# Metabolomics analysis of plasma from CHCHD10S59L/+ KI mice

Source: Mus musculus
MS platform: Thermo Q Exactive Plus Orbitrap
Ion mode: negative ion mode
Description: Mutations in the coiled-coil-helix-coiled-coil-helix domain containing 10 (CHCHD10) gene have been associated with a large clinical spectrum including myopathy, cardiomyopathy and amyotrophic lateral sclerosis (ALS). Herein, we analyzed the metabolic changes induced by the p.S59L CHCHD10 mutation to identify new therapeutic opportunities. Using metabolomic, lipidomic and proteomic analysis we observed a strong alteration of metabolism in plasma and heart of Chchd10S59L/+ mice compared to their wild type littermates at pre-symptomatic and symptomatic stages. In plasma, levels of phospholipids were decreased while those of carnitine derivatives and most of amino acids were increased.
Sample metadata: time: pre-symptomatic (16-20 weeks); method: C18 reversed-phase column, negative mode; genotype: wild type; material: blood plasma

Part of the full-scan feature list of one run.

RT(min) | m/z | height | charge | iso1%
0.94 | 433.003 | 1.7e6 | - | -
0.95 | 96.968 | 7.4e7 | - | -
0.95 | 194.946 | 1.3e7 | - | -
0.95 | 132.945 | 1.2e7 | - | -
0.95 | 78.958 | 9.1e6 | - | -
0.95 | 176.935 | 9.1e6 | - | -
0.95 | 216.928 | 6.3e6 | - | -
0.95 | 221.834 | 3.3e6 | - | -
0.95 | 314.906 | 2.9e6 | - | -
0.95 | 259.808 | 2.7e6 | - | -
0.95 | 156.924 | 2.4e6 | - | -
0.95 | 232.902 | 2.1e6 | - | -
0.95 | 223.831 | 1.8e6 | - | -
0.95 | 259.023 | 1.6e6 | 1 | 8
0.95 | 134.894 | 1.0e8 | - | -
0.95 | 136.891 | 3.4e7 | - | -
0.95 | 135.894 | 1.2e7 | 1 | 7
0.95 | 132.899 | 4.7e6 | - | -
0.95 | 153.868 | 3.9e6 | - | -
0.95 | 257.811 | 2.8e6 | - | -
0.95 | 155.865 | 2.6e6 | - | -
0.96 | 122.975 | 3.5e6 | - | -
0.96 | 229.012 | 1.8e6 | 1 | 6
0.96 | 315.042 | 1.8e6 | 1 | 13
0.96 | 80.915 | 1.5e6 | - | -
0.97 | 180.841 | 1.8e6 | - | -
0.97 | 178.843 | 1.7e6 | - | -
0.98 | 261.073 | 4.1e6 | 1 | 9
0.98 | 174.839 | 2.6e6 | - | -
0.99 | 172.842 | 2.6e6 | - | -
1.00 | 209.808 | 1.6e6 | - | -
1.00 | 80.915 | 1.6e6 | - | -
1.01 | 239.760 | 5.2e6 | - | -
1.01 | 243.755 | 6.7e6 | 1 | 3
1.03 | 209.833 | 1.6e6 | - | -
1.03 | 207.836 | 4.4e6 | - | -
1.03 | 205.839 | 4.4e6 | - | -
1.03 | 61.987 | 3.4e6 | - | -
1.04 | 241.758 | 1.0e7 | - | -
1.06 | 329.040 | 3.4e6 | 1 | 11
1.06 | 313.066 | 1.0e7 | 1 | 12
1.07 | 233.078 | 8.0e6 | - | -
1.07 | 347.003 | 2.0e6 | - | -
1.07 | 621.131 | 2.6e6 | 1 | 25
1.07 | 133.013 | 2.3e6 | - | -
1.08 | 137.891 | 3.2e6 | - | -
1.08 | 115.920 | 1.1e7 | - | -
1.08 | 191.019 | 7.2e6 | 1 | 7
1.09 | 605.157 | 9.0e6 | 1 | 26
1.09 | 389.061 | 3.1e6 | 1 | 17
1.09 | 99.924 | 1.7e6 | - | -
1.09 | 658.069 | 1.7e6 | - | -
1.09 | 132.922 | 1.8e6 | - | -
1.12 | 122.975 | 2.2e6 | - | -
1.12 | 639.095 | 2.0e6 | - | -
1.13 | 415.067 | 3.3e6 | 1 | 18
1.13 | 417.083 | 3.2e6 | 1 | 18
1.13 | 124.990 | 2.1e6 | - | -
1.14 | 477.077 | 1.9e6 | - | -
1.15 | 160.024 | 1.9e6 | - | -
1.15 | 61.987 | 1.8e6 | - | -
1.15 | 343.995 | 1.3e8 | - | -
1.15 | 342.000 | 8.3e6 | - | -
1.15 | 688.998 | 2.9e6 | - | -
1.17 | 344.998 | 1.5e7 | - | -
1.19 | 152.001 | 5.2e6 | - | -
1.19 | 346.000 | 2.7e6 | - | -
1.20 | 636.086 | 1.7e7 | 1 | 31
1.20 | 444.093 | 4.7e6 | - | -
1.20 | 391.009 | 2.8e7 | - | -
1.21 | 291.215 | 1.5e6 | - | -
1.22 | 187.041 | 2.3e6 | - | -
1.23 | 89.023 | 1.8e8 | 1 | 4
1.24 | 221.012 | 1.6e6 | - | -
1.26 | 291.084 | 1.3e9 | 1 | 11
1.26 | 583.175 | 3.3e7 | - | -
1.26 | 273.073 | 3.9e6 | - | -
1.26 | 247.094 | 3.6e6 | - | -
1.26 | 585.180 | 2.0e6 | 1 | 21
1.26 | 389.015 | 1.7e6 | - | -
1.28 | 291.214 | 1.8e6 | - | -
1.29 | 96.959 | 2.2e6 | - | -
1.30 | 584.178 | 7.5e6 | - | -
1.31 | 392.011 | 5.0e6 | - | -
1.32 | 459.113 | 1.5e6 | - | -
1.32 | 290.953 | 1.5e6 | - | -
1.34 | 340.000 | 1.5e6 | - | -
1.36 | 578.081 | 1.5e6 | - | -
1.40 | 87.007 | 2.4e6 | - | -
1.40 | 191.019 | 1.1e8 | 1 | 6
1.40 | 111.008 | 8.6e6 | - | -
1.42 | 638.147 | 3.8e6 | 1 | 25
1.43 | 87.007 | 2.2e6 | - | -
1.44 | 389.051 | 1.0e7 | - | -
1.46 | 87.007 | 1.6e6 | - | -
1.47 | 180.066 | 2.0e6 | 1 | 11
1.47 | 313.066 | 1.7e6 | 1 | 13
1.47 | 346.056 | 5.3e6 | 1 | 11
1.49 | 645.089 | 1.6e6 | - | -
1.51 | 354.994 | 6.1e6 | - | -
1.51 | 166.017 | 3.1e6 | 1 | 5
1.52 | 352.997 | 1.1e7 | - | -
1.52 | 356.993 | 4.0e6 | - | -
1.53 | 112.984 | 1.7e7 | 1 | 2
1.53 | 68.994 | 5.5e6 | - | -
1.53 | 170.832 | 2.3e6 | - | -
1.57 | 168.835 | 1.5e6 | - | -
1.59 | 285.990 | 2.4e6 | - | -
1.61 | 353.011 | 1.7e6 | - | -
1.62 | 288.877 | 2.2e6 | 1 | 6
1.62 | 128.034 | 3.1e7 | - | -
1.62 | 369.006 | 7.7e6 | 1 | 15
1.63 | 151.025 | 2.1e6 | 1 | 7
1.65 | 129.038 | 1.7e6 | 1 | 11
1.65 | 254.982 | 1.8e6 | 1 | 8
1.66 | 117.018 | 7.8e6 | 1 | 5
1.71 | 197.808 | 7.3e6 | - | -
1.71 | 195.811 | 5.7e6 | - | -
1.73 | 199.805 | 3.4e6 | - | -
1.86 | 243.062 | 3.4e6 | 1 | 10
1.92 | 227.905 | 2.8e6 | 1 | 5
1.93 | 103.039 | 1.2e7 | 1 | 4
1.93 | 247.963 | 2.6e6 | 1 | 6
1.93 | 229.902 | 1.8e6 | - | -
1.94 | 253.919 | 1.5e6 | - | -
2.04 | 611.145 | 5.9e6 | 1 | 27
2.32 | 96.959 | 7.8e7 | - | -
2.33 | 103.039 | 4.9e6 | 1 | 5
2.39 | 98.955 | 4.0e6 | - | -
2.41 | 241.883 | 3.4e6 | 1 | 2
3.40 | 164.071 | 5.1e6 | - | -
3.75 | 207.931 | 2.8e6 | - | -
4.41 | 235.926 | 4.0e6 | - | -
4.85 | 343.995 | 4.6e6 | 1 | 11
4.85 | 215.033 | 2.2e6 | - | -
4.85 | 92.927 | 2.2e6 | - | -
4.85 | 94.924 | 1.5e6 | - | -
5.09 | 343.995 | 3.7e6 | 1 | 11
5.19 | 343.995 | 8.3e6 | 1 | 11
5.27 | 203.082 | 1.4e7 | 1 | 12
5.28 | 271.071 | 2.1e6 | 1 | 12
5.34 | 194.046 | 2.3e6 | 1 | 9
5.45 | 117.055 | 1.5e6 | - | -
5.57 | 428.112 | 3.5e6 | 1 | 20
5.66 | 218.103 | 6.2e6 | 1 | 9
5.76 | 202.108 | 1.9e6 | 1 | 11
5.82 | 144.066 | 2.6e6 | 1 | 7
5.89 | 115.039 | 1.8e6 | - | -
5.95 | 137.023 | 3.6e6 | 1 | 8
6.03 | 181.050 | 2.1e6 | 1 | 9
6.29 | 145.050 | 5.9e6 | - | -
6.34 | 343.995 | 2.6e6 | 1 | 11
6.58 | 158.081 | 1.5e6 | 1 | 9
6.60 | 174.022 | 1.6e6 | 1 | 6
6.77 | 138.055 | 8.6e6 | 1 | 8
6.89 | 216.981 | 2.9e6 | - | -
6.89 | 244.119 | 1.5e6 | 1 | 13
6.90 | 121.028 | 3.2e6 | 1 | 8
7.04 | 188.986 | 3.3e6 | 1 | 7
7.11 | 178.050 | 2.5e7 | 1 | 10
7.11 | 134.060 | 1.5e6 | 1 | 8
7.11 | 246.039 | 2.2e6 | 1 | 11
7.13 | 200.092 | 1.8e6 | 1 | 11
7.30 | 172.097 | 2.0e7 | 1 | 8
7.54 | 159.065 | 3.6e6 | - | -
7.63 | 172.040 | 2.4e6 | 1 | 10
7.89 | 158.081 | 2.9e6 | 1 | 7
7.93 | 172.991 | 4.6e6 | 1 | 7
8.07 | 68.994 | 1.6e6 | - | -
8.09 | 290.173 | 2.4e6 | 1 | 13
8.12 | 158.081 | 5.4e6 | 1 | 8
8.15 | 212.002 | 7.9e6 | 1 | 8
8.28 | 293.118 | 6.7e6 | 1 | 11
8.36 | 241.119 | 1.8e6 | 1 | 11
8.45 | 818.855 | 6.8e6 | 2 | 81
8.50 | 495.120 | 1.8e6 | 1 | 23
8.52 | 192.066 | 3.7e6 | 1 | 9
8.52 | 208.061 | 3.1e6 | 1 | 11
8.54 | 221.947 | 1.9e6 | - | -
8.55 | 172.097 | 3.4e6 | 1 | 9
8.59 | 174.955 | 5.3e6 | - | -
8.63 | 377.136 | 2.4e6 | 1 | 19
8.63 | 395.217 | 2.1e7 | 1 | 22
8.63 | 373.235 | 1.9e7 | 1 | 20
8.64 | 186.113 | 1.3e9 | 1 | 10
8.64 | 125.096 | 1.5e7 | 1 | 9
8.64 | 244.072 | 3.4e6 | 1 | 14
8.64 | 254.101 | 4.7e7 | 1 | 10
8.64 | 286.039 | 3.1e7 | 1 | 10
8.64 | 116.927 | 1.7e7 | - | -
8.64 | 115.920 | 1.6e7 | - | -
8.64 | 222.090 | 8.9e6 | 1 | 11
8.64 | 208.095 | 3.1e6 | 1 | 11
8.64 | 231.077 | 3.1e6 | 1 | 13
8.64 | 142.123 | 2.9e6 | 1 | 12
8.64 | 305.013 | 2.7e6 | 1 | 12
8.64 | 456.158 | 2.4e6 | 1 | 32
8.64 | 457.188 | 2.4e6 | 1 | 20
8.64 | 284.045 | 1.9e6 | - | -
8.64 | 463.205 | 3.1e6 | - | -
